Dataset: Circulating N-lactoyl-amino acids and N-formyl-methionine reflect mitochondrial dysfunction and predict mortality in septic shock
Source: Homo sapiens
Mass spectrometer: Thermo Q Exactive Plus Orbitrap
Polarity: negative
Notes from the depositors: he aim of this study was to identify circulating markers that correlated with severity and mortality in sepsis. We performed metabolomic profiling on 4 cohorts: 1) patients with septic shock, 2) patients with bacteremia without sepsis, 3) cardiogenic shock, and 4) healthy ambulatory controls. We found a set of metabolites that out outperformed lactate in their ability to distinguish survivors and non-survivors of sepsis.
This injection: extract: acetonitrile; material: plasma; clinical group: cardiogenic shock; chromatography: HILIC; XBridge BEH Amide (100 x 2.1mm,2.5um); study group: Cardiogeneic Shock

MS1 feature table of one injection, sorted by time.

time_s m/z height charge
248 399.113 1.1e5 -
248 149.993 1.1e5 -
248 245.114 1.0e5 -
248 269.088 9.7e4 -
248 118.041 9.4e4 -
248 442.142 8.2e4 -
249 559.297 9.6e5 1
249 117.056 8.5e5 -
249 328.152 8.2e5 -
249 160.040 5.9e5 -
249 364.128 4.2e5 -
249 279.098 3.6e5 -
249 196.082 2.9e5 -
249 259.013 2.7e5 -
249 144.045 2.1e5 -
249 309.086 2.1e5 -
249 553.266 1.2e5 -
249 115.921 1.1e5 -
249 271.626 7.5e4 -
249 220.045 7.4e4 -
249 657.313 6.0e4 -
250 206.074 1.0e6 -
250 203.071 9.1e5 -
250 323.081 4.6e5 -
250 218.049 3.9e5 -
250 202.068 3.2e5 -
250 185.043 3.2e5 -
250 164.080 2.6e5 -
250 146.061 2.6e5 -
250 205.078 2.5e5 -
250 591.319 2.0e5 -
250 507.221 6.8e4 -
251 599.293 2.7e5 -
251 247.063 2.7e5 -
251 250.073 2.3e5 -
251 331.033 1.5e5 -
251 334.043 1.3e5 -
251 122.024 7.3e4 -
251 675.324 5.6e4 -
252 244.094 8.4e5 1
252 221.006 5.5e5 -
252 131.071 5.3e5 -
252 154.062 4.6e5 -
252 555.266 3.4e5 -
252 279.088 1.2e5 -
252 227.129 1.1e5 -
252 109.041 1.1e5 -
252 202.072 9.9e4 -
252 192.998 6.4e4 -
252 134.865 4.6e4 -
252 134.047 4.2e4 -
253 287.058 4.2e5 -
253 290.068 3.1e5 -
253 167.013 2.9e5 -
253 173.057 1.2e5 -
253 132.027 1.0e5 -
253 483.151 8.4e4 -
253 234.078 7.5e4 -
253 193.035 6.0e4 -
253 192.052 4.4e4 -
255 223.097 9.8e5 1
255 129.019 8.3e5 -
255 99.009 4.8e5 -
255 338.088 3.7e5 -
255 174.017 3.4e5 -
255 195.054 3.3e5 -
255 175.025 3.1e5 -
255 190.072 2.4e5 -
255 336.657 2.4e5 2
255 511.239 2.0e5 -
255 88.040 1.7e5 -
255 197.051 1.5e5 -
255 252.051 1.3e5 -
255 294.156 1.1e5 -
255 309.100 1.1e5 -
255 231.068 1.0e5 -
255 179.108 1.0e5 -
255 674.320 8.7e4 -
255 173.082 7.6e4 -
255 280.140 7.2e4 -
255 110.036 6.6e4 -
255 204.971 4.8e4 -
255 136.052 4.6e4 -
256 212.090 6.8e5 1
256 313.057 5.2e5 1
256 186.077 5.0e5 -
256 185.022 4.1e5 -
256 158.082 3.4e5 -
256 116.972 2.3e5 -
256 151.061 2.1e5 -
256 228.064 1.8e5 -
256 229.048 1.7e5 -
256 467.213 1.7e5 -
256 182.049 1.6e5 -
256 170.080 1.5e5 -
256 210.932 1.4e5 -
256 187.019 1.4e5 -
256 187.038 1.2e5 -
256 145.051 1.1e5 -
256 192.088 9.6e4 -
256 320.198 7.3e4 -
256 74.962 6.7e4 -
256 220.887 6.1e4 -
256 84.029 5.6e4 -
256 156.001 5.3e4 -
257 295.140 7.5e5 -
257 233.078 6.0e5 -
257 143.046 4.2e5 -
257 253.072 4.0e5 -
257 147.066 4.0e5 -
257 189.067 2.0e5 -
257 296.073 1.8e5 -
257 166.984 1.5e5 -
257 152.033 1.2e5 -
257 425.193 1.2e5 -
257 115.015 7.8e4 -
257 302.054 6.6e4 -
257 125.036 5.7e4 -
257 171.139 5.4e4 -
257 159.056 5.2e4 -
257 592.349 4.7e4 -
258 541.266 7.7e5 1
258 301.021 6.9e5 -
258 103.015 4.5e5 -
258 91.051 4.4e5 -
258 172.958 1.9e5 -
258 303.018 1.9e5 -
258 217.052 1.5e5 -
258 159.030 1.1e5 -
258 328.040 8.2e4 -
258 84.951 6.7e4 -
258 122.024 6.3e4 -
258 216.056 4.9e4 -
258 271.155 4.4e4 -
259 487.132 9.8e5 1
259 265.044 7.4e5 -
259 120.038 7.2e5 -
259 306.058 5.6e5 -
259 509.114 4.3e5 -
259 325.065 3.2e5 -
259 116.035 3.0e5 -
259 253.108 2.6e5 -
259 119.038 2.5e5 -
259 244.059 2.3e5 -
259 600.168 2.3e5 -
259 279.039 1.3e5 -
259 347.047 1.2e5 -
259 363.105 1.1e5 -
259 183.041 1.1e5 -
259 407.069 9.5e4 -
259 201.088 7.9e4 -
259 327.045 7.0e4 -
259 360.998 6.9e4 -
259 342.987 5.5e4 -
259 115.004 3.8e4 -
260 427.085 7.3e5 1
260 251.114 4.4e5 -
260 384.080 3.1e5 1
260 578.160 2.5e5 -
260 200.104 2.3e5 -
260 449.068 2.1e5 -
260 379.034 1.4e5 -
260 110.025 1.1e5 -
260 269.035 8.9e4 -
260 294.113 8.6e4 -
260 271.032 7.8e4 -
260 102.038 4.5e4 -
262 140.010 8.1e5 -
262 139.026 4.9e5 -
262 184.013 3.1e5 -
262 527.213 3.0e5 1
262 97.005 2.5e5 -
262 389.021 1.5e5 -
262 417.213 6.9e4 -
262 90.010 6.8e4 -
262 129.092 5.9e4 -
262 203.093 5.2e4 -
262 284.268 3.8e4 -
263 348.086 6.4e5 1
263 647.207 5.8e5 -
263 518.114 5.6e5 1
263 367.039 3.3e5 -
263 334.091 3.2e5 1
263 375.105 3.1e5 -
263 557.210 3.0e5 -
263 440.137 3.0e5 -
263 96.021 2.8e5 -
263 254.080 2.7e5 -
263 136.076 2.7e5 -
263 370.067 2.5e5 -
263 396.091 2.4e5 -
263 394.112 2.4e5 1
263 539.250 2.3e5 1
263 303.029 2.0e5 -
263 281.099 8.9e4 -
263 112.015 8.7e4 -
263 295.120 8.2e4 -
263 256.077 7.9e4 -
263 439.138 7.1e4 -
263 372.064 5.7e4 -
263 533.199 4.7e4 -
263 309.669 4.4e4 -
264 146.046 6.0e5 -
264 207.087 2.1e5 -
264 415.198 1.6e5 -
264 300.039 1.5e5 -
264 247.063 1.5e5 -
264 220.063 1.1e5 -
264 319.166 9.1e4 -
264 265.055 5.4e4 -
265 216.088 6.0e5 -
265 154.062 5.6e5 -
265 138.023 5.2e5 -
265 158.082 5.1e5 -
265 261.029 4.3e5 -
265 144.030 1.8e5 -
265 223.009 1.3e5 -
265 318.997 1.2e5 -
265 240.975 1.1e5 -
265 307.090 7.4e4 -
265 204.998 7.2e4 -
265 252.064 6.2e4 -
265 127.040 5.6e4 -
265 242.972 4.9e4 -
265 233.103 4.6e4 -
265 222.012 3.9e4 -
266 165.005 6.9e5 1
266 174.077 6.2e5 -
266 370.151 4.1e5 1
266 195.063 2.6e5 -
266 233.026 2.1e5 -
266 208.935 2.0e5 -
266 194.906 1.9e5 -
266 150.023 1.4e5 -
266 225.113 9.8e4 -
266 265.019 8.1e4 -
266 185.022 8.0e4 -
266 161.009 8.0e4 -
266 251.077 7.8e4 -
266 155.108 7.5e4 -
266 288.091 6.0e4 -
266 424.125 5.8e4 -
266 120.057 4.7e4 -
266 136.991 4.2e4 -
266 195.906 3.9e4 -
267 172.062 3.2e5 -
267 212.023 2.5e5 -
267 130.083 2.2e5 -
267 219.077 1.5e5 -
267 309.086 1.2e5 -
267 145.014 1.2e5 -
267 156.067 9.1e4 -
267 196.994 4.1e4 -
267 156.965 3.9e4 -
269 92.928 1.4e5 -
269 146.082 1.3e5 -
269 300.084 1.2e5 -
269 181.014 9.9e4 -
269 94.925 8.9e4 -
269 181.037 8.7e4 -
269 336.061 8.3e4 -
269 200.043 4.1e4 -
270 381.152 9.2e5 1
270 98.025 7.5e5 1
270 116.973 2.6e5 -
270 152.996 2.3e5 -
270 312.129 2.0e5 -
270 218.020 1.9e5 -
270 182.043 1.9e5 -
270 242.065 1.6e5 -
270 322.177 1.6e5 1
270 189.067 1.2e5 -
270 204.971 1.0e5 -
270 263.013 7.5e4 -
270 328.984 6.9e4 -
270 122.025 6.6e4 -
270 286.974 5.6e4 -
270 141.023 4.9e4 -
270 262.955 4.0e4 -
270 345.016 3.8e4 -
271 282.005 7.3e5 1
271 211.082 6.5e5 -
271 283.078 3.9e5 1
271 128.035 3.7e5 -
271 310.119 2.6e5 -
271 165.077 2.4e5 -
271 137.036 2.4e5 -
271 220.083 1.8e5 -
271 249.079 1.4e5 -
271 194.067 1.4e5 -
271 309.100 1.4e5 -
271 233.057 1.3e5 -
271 201.054 1.2e5 -
271 252.089 1.1e5 -
271 321.998 1.0e5 -
271 490.129 9.6e4 -
271 255.035 9.3e4 -
271 262.019 9.1e4 -
271 380.137 8.8e4 -
271 118.970 8.6e4 -
271 364.009 8.4e4 -
271 297.979 8.3e4 -
271 250.987 8.0e4 -
271 117.929 7.5e4 -
271 280.104 7.5e4 -
271 536.134 5.4e4 -
271 339.964 4.9e4 -
271 233.064 4.2e4 -
271 243.099 4.1e4 -
272 130.051 1.0e6 1
272 300.112 3.8e5 -
272 102.056 3.0e5 -
272 337.125 2.3e5 -
272 369.134 2.3e5 1
272 138.017 2.2e5 -
272 100.077 2.0e5 -
272 198.038 2.0e5 -
272 173.994 1.2e5 -
272 126.056 1.2e5 -
272 217.048 1.1e5 -
272 193.035 9.6e4 -
272 220.021 9.1e4 -
272 166.049 8.0e4 -
272 215.129 7.5e4 -
272 467.156 6.1e4 -
272 157.037 6.1e4 -
272 155.032 5.9e4 -
272 141.011 4.6e4 -
274 279.089 9.2e5 1
274 146.046 4.1e5 -
274 120.996 3.5e5 -
274 77.007 2.8e5 -
274 150.040 2.5e5 -
274 278.093 2.4e5 -
274 285.062 2.4e5 -
274 230.047 1.6e5 -
274 155.046 1.5e5 -
274 199.058 1.3e5 -
274 339.141 9.6e4 -
274 188.036 9.5e4 -
274 76.012 7.4e4 -
274 239.092 7.2e4 -
274 176.056 6.8e4 -
274 270.040 4.5e4 -
274 74.962 4.4e4 -
275 77.021 9.3e5 -
275 222.098 9.1e5 1
275 342.140 4.5e5 -
275 367.136 4.0e5 -
275 340.125 3.8e5 1
275 365.120 3.5e5 -
275 247.063 3.3e5 -
275 285.094 2.5e5 -
275 203.037 2.3e5 -
275 194.046 2.1e5 -
275 176.994 1.6e5 -
275 201.038 1.5e5 -
275 310.108 1.4e5 2
275 201.989 1.2e5 -
275 159.030 1.2e5 -
275 206.002 8.6e4 -
275 304.085 8.2e4 -
275 383.167 6.3e4 -
275 150.999 5.4e4 -
275 198.976 4.2e4 -
275 94.005 3.9e4 -
276 101.061 9.7e5 -
276 102.020 6.5e5 -
276 374.113 4.3e5 -
276 82.030 4.3e5 1
276 307.084 4.0e5 1
276 372.097 3.6e5 1
276 124.002 3.0e5 -
276 311.061 2.7e5 -
276 223.020 1.9e5 -
276 306.088 1.2e5 -
276 217.053 1.1e5 -
276 233.010 1.1e5 -
276 148.002 8.6e4 -
276 261.059 8.0e4 -
276 310.065 7.2e4 -
276 226.033 7.1e4 -
276 305.023 6.5e4 -
276 527.286 5.6e4 -
276 303.075 4.1e4 -
277 255.087 6.2e5 -
277 324.094 5.8e5 -
277 299.098 5.3e5 1
277 132.996 4.3e5 -
277 211.001 3.7e5 -
277 100.041 2.5e5 -
277 193.023 2.1e5 -
277 147.066 1.9e5 -
277 259.013 1.9e5 -
277 302.661 1.4e5 2
277 275.026 1.3e5 -
277 152.007 1.0e5 -
277 371.149 1.0e5 -
277 303.669 9.4e4 -
277 132.030 7.7e4 -
